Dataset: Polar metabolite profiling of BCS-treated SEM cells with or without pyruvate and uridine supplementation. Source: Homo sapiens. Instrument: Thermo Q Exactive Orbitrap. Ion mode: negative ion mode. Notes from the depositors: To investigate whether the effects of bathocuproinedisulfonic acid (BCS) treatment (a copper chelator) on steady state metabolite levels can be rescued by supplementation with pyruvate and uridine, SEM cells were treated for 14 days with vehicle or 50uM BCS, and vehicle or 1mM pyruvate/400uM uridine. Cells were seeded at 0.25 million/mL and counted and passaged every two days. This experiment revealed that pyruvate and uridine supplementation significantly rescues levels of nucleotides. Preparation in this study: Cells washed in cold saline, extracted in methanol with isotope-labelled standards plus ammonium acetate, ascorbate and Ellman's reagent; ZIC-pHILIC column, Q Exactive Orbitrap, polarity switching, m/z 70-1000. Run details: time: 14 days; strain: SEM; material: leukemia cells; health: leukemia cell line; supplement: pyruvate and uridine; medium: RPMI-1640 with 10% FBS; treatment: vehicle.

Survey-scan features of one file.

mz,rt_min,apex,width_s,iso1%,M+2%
144.030,5.96,1.6e5,12,-,-
472.944,5.96,1.4e5,4,-,-
131.035,5.96,1.3e5,10,-,-
393.038,5.96,1.3e5,25,-,-
256.046,5.96,1.1e5,13,-,-
183.103,5.96,9.8e4,7,-,-
596.984,5.96,9.6e4,7,-,-
297.154,5.96,9.0e4,16,-,-
145.014,5.99,1.1e6,9,-,-
311.169,5.99,3.6e5,10,-,-
151.981,5.99,2.7e5,12,-,-
261.061,5.99,1.7e5,5,-,-
86.033,5.99,1.5e5,9,-,-
201.982,5.99,1.4e5,36,-,-
172.024,5.99,1.3e5,9,-,-
208.986,5.99,1.3e5,28,-,-
144.002,5.99,1.2e5,6,-,-
200.986,5.99,1.2e5,7,-,-
72.993,5.99,1.2e5,10,-,-
146.025,5.99,1.2e5,9,-,-
322.981,5.99,1.1e5,7,-,-
269.212,5.99,1.1e5,4,-,-
261.149,6.01,6.1e4,10,-,-
199.170,6.01,5.5e5,147,-,-
219.015,6.01,1.3e5,7,-,-
118.041,6.01,1.2e5,25,-,-
372.971,6.01,1.2e5,6,-,-
201.113,6.01,1.2e5,7,-,-
156.001,6.01,9.4e4,6,-,-
244.007,6.01,9.1e4,4,-,-
287.923,6.01,7.8e4,7,-,-
274.889,6.01,7.4e4,9,-,-
257.239,6.01,7.2e4,3,-,-
372.956,6.03,7.9e4,3,-,-
102.020,6.04,1.1e6,27,-,-
71.014,6.04,3.7e5,31,-,-
458.903,6.04,2.9e5,82,-,-
73.029,6.04,2.5e5,40,-,-
384.050,6.04,1.3e5,28,-,-
153.946,6.04,1.2e5,7,-,-
